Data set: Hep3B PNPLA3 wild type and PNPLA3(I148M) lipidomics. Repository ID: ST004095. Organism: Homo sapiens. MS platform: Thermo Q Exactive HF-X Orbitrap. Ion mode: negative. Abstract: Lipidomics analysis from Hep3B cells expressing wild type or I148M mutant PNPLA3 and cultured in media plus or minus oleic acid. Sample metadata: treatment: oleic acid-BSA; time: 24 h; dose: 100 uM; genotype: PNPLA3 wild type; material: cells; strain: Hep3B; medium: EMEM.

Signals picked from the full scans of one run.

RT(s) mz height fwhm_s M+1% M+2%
618 1500.0047 9.0e4 4 82 -
619 715.6119 1.0e5 22 - -
619 1568.0674 5.9e4 9 154 -
620 960.4543 1.1e5 6 - -
620 756.4078 1.0e5 7 - -
621 815.5066 1.9e5 8 62 -
621 768.6823 1.1e5 7 - -
621 966.4697 1.0e5 7 - -
621 708.5183 8.8e4 12 - -
621 841.6285 8.2e4 23 - -
622 898.4825 3.5e5 8 49 -
622 892.4658 2.5e5 9 46 -
622 1094.6844 2.5e5 11 68 -
622 813.5509 1.9e5 15 - -
622 816.6548 1.5e5 12 - -
622 313.2382 9.0e4 12 - -
623 1526.0216 2.6e5 5 83 45
623 762.1165 1.4e5 6 - -
624 721.5851 2.4e5 13 - -
624 1537.0471 2.2e5 7 96 58
624 214.4146 2.1e5 21 - -
624 876.4948 1.0e5 8 - -
624 723.6258 6.6e4 8 - -
624 815.6514 2.5e5 13 - -
624 735.5821 2.2e5 22 - -
624 474.2858 8.9e4 19 - -
624 877.5797 8.5e4 7 - -
624 344.9789 8.4e4 79 - -
624 1559.0344 7.5e4 4 122 -
625 720.5898 3.1e5 15 - -
625 860.5907 1.9e5 17 - -
625 508.4730 1.9e5 6 - -
625 951.5218 1.7e5 6 - -
625 571.4691 1.5e5 8 36 -
626 544.4499 1.5e5 7 - -
626 681.6149 7.5e4 18 - -
627 907.6194 3.5e5 7 29 -
627 839.5641 2.7e5 17 - -
627 823.6238 2.0e5 10 - -
627 760.5577 1.0e5 8 - -
627 840.6207 8.2e4 6 - -
627 248.9526 7.8e4 4 - -
628 795.5875 2.3e5 12 - -
628 722.5876 1.1e5 13 - -
628 481.4623 1.1e5 27 - -
628 467.4466 1.1e5 26 - -
628 297.1620 9.5e4 19 - -
628 483.4416 9.0e4 28 - -
628 241.9959 8.9e4 20 - -
629 953.5358 1.9e5 4 - -
629 425.3998 1.5e5 37 - -
629 712.6556 9.0e4 8 - -
629 482.3353 8.8e4 14 - -
629 281.2491 8.6e4 6 - -
630 909.5513 3.1e5 12 66 -
630 859.5865 2.6e5 18 - -
630 1458.1486 2.4e5 12 90 58
630 271.0159 1.7e5 10 - -
630 1660.0871 1.4e5 4 78 -
630 744.5967 1.3e5 15 - -
630 839.6182 1.2e5 16 - -
631 727.6005 2.5e5 15 68 -
631 1570.0534 2.2e5 5 96 46
631 971.4781 1.9e5 9 41 -
631 244.9851 1.4e5 173 - -
631 236.1050 1.1e5 40 - -
631 221.1543 1.0e5 15 - -
631 841.5671 1.0e5 6 - -
631 239.0920 8.6e4 8 - -
631 773.1221 3.3e5 10 53 -
631 701.5839 3.1e5 20 54 -
631 977.4950 1.6e5 11 - -
631 212.9104 1.5e5 6 - -
631 397.3685 1.4e5 66 - -
631 222.8778 1.4e5 9 - -
631 699.6174 1.2e5 11 - -
631 219.8781 1.1e5 10 - -
631 220.8769 1.1e5 6 - -
631 796.5903 1.1e5 15 - -
631 302.8291 9.5e4 28 - -
631 887.5133 9.4e4 9 - -
632 743.5942 2.3e5 17 - -
632 873.4581 2.0e5 4 - -
632 857.4947 1.6e5 7 - -
632 736.5853 1.5e5 20 - -
632 779.8797 1.5e5 7 - -
633 779.8402 3.2e5 9 - -
633 779.6404 2.8e5 16 - -
633 768.2933 1.8e5 12 - -
633 1474.1436 1.6e5 8 59 -
633 780.8580 1.6e5 12 - -
633 302.8337 9.9e4 9 - -
633 806.4956 9.9e4 12 - -
634 214.4156 2.8e5 10 - -
634 829.5933 1.2e5 13 - -
635 1544.0841 1.4e5 5 124 -
635 794.5559 9.2e4 8 - -
636 897.5501 3.2e5 10 63 -
636 700.4919 2.0e5 9 47 -
636 411.3842 1.3e5 56 - -
636 484.9994 8.2e4 11 - -
637 741.6505 2.8e5 6 - -
637 747.1751 2.3e5 8 - -
637 861.5449 2.0e5 8 - -
637 742.6327 1.7e5 42 - -
637 831.5284 1.4e5 8 - -
637 932.6320 1.3e5 5 - -
637 688.4964 9.7e4 6 - -
638 747.9415 3.3e5 6 50 -
638 1518.1171 2.2e5 8 95 -
638 1586.1048 1.1e5 6 - -
638 1512.0954 9.0e4 4 - -
639 737.5374 1.8e5 18 63 -
639 764.5557 1.5e5 10 - -
639 687.5111 1.4e5 9 - -
639 1580.0884 9.2e4 6 - -
639 277.1446 5.8e4 11 - -
639 534.4889 2.9e5 9 40 -
639 214.4113 2.5e5 18 - -
639 862.5473 1.4e5 5 - -
639 1013.4983 9.6e4 7 - -
640 945.5112 1.3e5 12 37 -
641 951.5271 1.5e5 13 64 -
641 747.4412 1.3e5 5 - -
641 294.1792 5.8e4 6 - -
642 1026.2540 8.0e4 6 - -
643 650.4880 2.6e5 12 - -
644 843.5932 2.4e5 4 49 -
644 481.3322 2.3e5 23 - -
644 597.4854 1.5e5 11 - -
644 859.5861 9.4e4 4 - -
645 918.5483 3.5e5 9 75 -
645 815.6501 2.8e5 12 74 -
645 1553.1248 1.7e5 8 73 -
645 297.1622 1.4e5 10 - -
645 820.5701 9.9e4 15 - -
645 344.9791 6.7e4 8 - -
646 849.5663 2.3e5 6 - -
646 264.9342 1.8e5 9 - -
646 831.6474 1.5e5 10 70 -
646 977.7668 1.2e5 4 - -
646 823.5468 1.1e5 8 - -
646 1070.6843 1.0e5 6 - -
646 210.8836 7.3e4 5 - -
646 220.8771 6.2e4 7 - -
646 806.4975 6.0e4 5 - -
647 795.5183 2.5e5 6 - -
647 233.9302 2.2e5 8 - -
647 914.5760 1.3e5 6 - -
647 285.9085 1.3e5 9 - -
647 483.4418 1.3e5 15 - -
647 736.5847 1.0e5 11 - -
647 686.4787 9.9e4 5 - -
647 545.3460 8.7e4 5 - -
647 730.5809 8.3e4 7 - -
647 456.4142 6.5e4 7 - -
647 761.6042 6.5e4 5 - -
647 243.1600 4.7e4 6 - -
648 433.3300 1.9e5 5 - -
648 453.4314 1.7e5 9 - -
648 206.9721 1.4e5 9 - -
648 553.3378 1.3e5 6 - -
648 1556.0894 1.3e5 7 82 -
648 232.9314 8.7e4 7 - -
648 212.8815 6.0e4 10 - -
648 204.9701 5.1e4 8 - -
648 473.3442 3.1e5 5 32 -
648 325.1841 2.9e5 8 - -
648 475.3600 2.9e5 5 32 -
648 806.5389 2.8e5 7 55 -
648 722.6174 2.7e5 13 48 -
648 565.2301 2.6e5 6 - -
648 732.4970 2.5e5 5 - -
648 511.3258 2.2e5 5 - -
648 747.5224 2.1e5 6 - -
648 439.4152 2.1e5 8 - -
648 485.2729 1.8e5 5 44 -
648 727.6447 1.8e5 7 - -
648 297.1528 1.6e5 7 - -
648 850.6309 1.4e5 12 61 -
648 820.5215 1.3e5 10 - -
648 226.9656 1.2e5 4 - -
648 467.4468 1.2e5 9 - -
648 315.2539 1.1e5 7 - -
648 850.6172 1.1e5 11 - -
648 501.2677 1.0e5 5 - -
648 519.3472 1.0e5 5 - -
648 773.6414 8.9e4 12 - -
648 489.3560 8.2e4 4 - -
648 730.6572 8.0e4 6 - -
648 295.2276 7.0e4 12 - -
648 920.5540 6.8e4 9 - -
648 502.2702 6.8e4 4 - -
648 271.2280 6.3e4 12 - -
648 215.1283 5.6e4 15 - -
649 531.3500 2.8e5 7 28 -
649 479.3515 2.3e5 8 42 -
649 781.6310 2.1e5 11 - -
649 659.4662 2.1e5 18 - -
649 455.4105 1.8e5 13 - -
649 745.5050 1.6e5 6 - -
649 1453.0951 1.6e5 7 95 -
649 754.5417 1.6e5 12 - -
649 339.1997 1.5e5 12 - -
649 1582.1031 1.3e5 11 - -
649 232.9863 1.2e5 7 - -
649 504.3545 1.2e5 9 - -
649 267.0099 9.9e4 8 - -
649 748.5147 9.5e4 9 - -
649 517.2627 7.8e4 5 - -
649 474.3639 7.6e4 6 - -
649 230.9555 7.2e4 7 - -
649 426.4039 4.5e4 6 - -
650 734.5352 3.1e5 4 39 26
650 1456.0562 2.3e5 8 83 48
650 756.4117 1.6e5 10 - -
650 474.2860 1.4e5 14 - -
650 1488.1678 1.2e5 4 - -
650 747.5060 1.2e5 5 - -
650 329.2332 1.2e5 9 - -
650 265.1478 1.1e5 7 - -
650 242.1759 9.8e4 12 - -
650 737.5788 9.0e4 10 - -
650 1569.0689 8.6e4 7 80 -
650 421.2261 7.4e4 7 - -
650 256.9549 7.0e4 10 - -
650 204.0409 6.3e4 7 - -
651 735.5817 2.9e5 10 - -
651 830.5985 2.4e5 4 - -
651 1465.0749 1.7e5 8 82 43
651 944.5632 1.4e5 15 - -
651 1447.1215 1.4e5 4 111 -
651 864.5550 1.3e5 4 - -
651 1462.0707 1.3e5 5 130 -
651 692.5133 1.2e5 12 - -
651 606.5108 1.1e5 7 - -
651 313.2383 1.1e5 15 - -
651 699.6164 8.8e4 12 - -
651 757.4001 8.4e4 6 - -
651 220.9701 8.0e4 7 - -
651 294.1795 7.3e4 7 - -
651 297.2433 6.7e4 11 - -
651 311.2230 5.6e4 10 - -
652 822.5301 2.6e5 10 - -
652 1583.1072 1.6e5 6 - -
652 1594.0822 1.2e5 7 126 -
652 709.4820 7.4e4 5 - -
652 715.6128 7.4e4 13 - -
653 648.4825 3.4e5 6 56 -
653 859.5341 2.5e5 11 64 -
653 898.4827 2.4e5 5 49 -
653 482.3356 1.3e5 19 - -
653 886.5058 1.1e5 15 - -
653 750.1580 1.0e5 8 - -
654 1526.0217 3.5e5 6 90 -
654 892.4652 2.3e5 9 45 -
654 762.8876 1.6e5 9 - -
654 768.6783 1.6e5 8 - -
654 1537.0289 1.0e5 4 - -
655 762.4267 3.4e5 8 - -
655 762.5735 2.4e5 5 - -
655 880.4871 1.2e5 5 - -
655 1562.0358 1.1e5 3 - -
655 236.1052 9.6e4 6 - -
655 691.5115 3.0e5 12 - -
656 660.4690 9.3e4 13 - -
656 750.9019 9.2e4 9 - -
657 1552.0395 3.2e5 6 105 70
657 797.5166 8.6e4 6 - -
657 913.5228 8.5e4 5 - -
658 838.5596 2.6e5 7 44 -
658 713.5610 2.2e5 8 59 -
658 788.0986 1.7e5 6 - -
658 751.5721 1.3e5 13 - -
659 788.9290 3.0e5 7 49 -
659 782.1118 2.3e5 6 - -
659 685.4813 1.7e5 21 - -
659 902.5102 1.6e5 4 - -
659 411.3844 1.1e5 6 - -
660 795.0144 2.4e5 11 - -
660 711.6527 1.5e5 7 - -
660 1588.0547 1.3e5 7 - -
660 841.5703 1.3e5 11 - -
660 783.1009 9.9e4 5 - -
661 918.4805 2.7e5 9 59 -
661 924.4988 1.8e5 7 - -
661 788.1385 1.2e5 7 - -
662 720.4976 2.7e5 9 - -
663 1570.0824 2.8e5 6 61 -
663 1546.0825 2.2e5 6 113 -
663 1577.0785 1.5e5 11 - -
663 214.1346 1.2e5 14 - -
663 776.1716 1.8e5 12 124 -
664 746.5129 2.5e5 10 - -
664 777.9416 2.2e5 14 - -
664 1505.1229 1.1e5 5 - -
665 722.5360 2.3e5 7 - -
665 826.9942 1.3e5 6 - -
666 1608.1197 2.7e5 6 80 -
666 1576.0749 2.0e5 11 - -
666 928.6057 1.6e5 5 - -
667 906.5028 3.5e5 14 - -
667 793.5345 2.2e5 14 - -
667 783.9065 1.6e5 10 - -
668 912.5199 2.1e5 20 - -
668 1421.0398 1.8e5 4 - -
668 937.5806 1.5e5 4 - -
668 782.5326 1.5e5 5 - -
669 761.5325 2.6e5 5 - -
669 777.1367 1.8e5 12 - -
670 776.4371 2.8e5 7 - -
670 758.5341 2.0e5 6 - -
670 244.9850 1.2e5 7 - -
670 860.5047 1.4e5 8 - -
670 483.4424 1.3e5 9 - -
671 873.5503 1.8e5 5 - -
671 701.5852 1.2e5 7 - -
672 302.8273 1.3e5 10 - -
673 935.5964 1.8e5 8 - -
673 214.1343 1.3e5 8 - -
674 929.5389 3.1e5 7 - -
674 1566.0724 2.5e5 8 147 -
674 481.3321 1.3e5 11 - -
675 200.6448 1.8e5 17 - -
677 689.5602 2.7e5 9 - -
677 1574.0424 2.1e5 6 - -
677 868.4659 2.0e5 4 - -
677 744.3933 1.9e5 7 - -
677 732.6945 1.8e5 7 - -
677 809.2307 1.6e5 12 - -
677 932.5179 1.6e5 10 - -
677 1601.0641 3.0e5 12 87 -
677 214.4171 2.0e5 4 - -
677 1500.0226 1.8e5 4 103 -
678 1518.0725 2.3e5 7 109 -
678 200.6401 1.8e5 10 - -
678 1454.0189 1.6e5 4 - -
679 744.5473 1.9e5 12 - -
680 1572.0974 2.1e5 15 - -
681 311.1685 3.0e5 14 - -
681 899.5655 2.9e5 6 - -
681 795.9745 1.8e5 18 - -
682 894.4823 3.3e5 13 - -
682 764.1524 3.0e5 10 - -
682 880.5994 2.5e5 10 - -
683 1526.0416 3.2e5 9 99 -
683 894.2985 2.4e5 6 - -
683 1617.0931 2.3e5 5 154 -
684 821.5340 3.2e5 6 - -
684 221.3937 2.9e5 7 - -
684 766.5722 2.6e5 8 - -
684 221.6384 2.5e5 4 - -
684 1015.5083 2.5e5 4 - -
684 731.6220 2.4e5 26 - -
684 878.9070 2.2e5 6 - -
684 232.9314 2.1e5 12 - -
684 302.8269 1.6e5 10 - -
684 762.5995 3.0e5 9 - -
684 765.9139 2.5e5 6 - -
684 771.7385 2.5e5 9 - -
684 759.3917 2.3e5 7 - -
684 1648.0720 2.0e5 4 - -
684 222.8778 1.5e5 19 - -
685 798.5304 2.0e5 6 - -
687 1505.0747 2.5e5 5 70 43
687 473.2825 2.0e5 28 - -
688 1481.0418 2.2e5 7 - -
688 727.6468 1.4e5 18 - -
689 1548.1007 3.3e5 7 94 57
689 699.4967 1.2e5 11 - -
690 1557.0731 1.5e5 4 - -
690 1534.1025 1.5e5 10 - -
690 932.5175 1.4e5 11 - -
690 854.5135 1.4e5 12 - -
690 845.5340 1.2e5 17 - -
690 1473.0724 2.0e5 6 - -
690 1544.0870 1.5e5 14 - -
691 1587.1389 1.7e5 7 - -
691 453.4312 1.7e5 22 - -
691 835.5713 9.3e4 13 - -
691 782.6377 6.8e4 4 - -
692 814.5634 1.4e5 8 - -
692 1472.0665 1.3e5 8 - -
692 1613.1555 9.7e4 7 - -
692 775.5978 9.7e4 10 - -
693 747.5648 3.3e5 26 - -
693 1499.0849 1.3e5 13 - -
693 1545.0893 1.2e5 11 - -
693 1540.0622 1.2e5 8 - -
693 1518.0728 1.1e5 13 83 -
693 736.5839 1.0e5 48 - -
693 938.5348 8.8e4 5 - -
694 481.3322 1.7e5 23 37 -
694 1532.0914 1.5e5 9 - -
695 742.6318 1.6e5 13 - -
695 1542.0718 1.1e5 12 72 -
695 909.5081 8.4e4 6 - -
696 1525.1020 1.2e5 7 - -
696 810.9552 1.2e5 11 - -
696 407.1686 1.1e5 16 - -
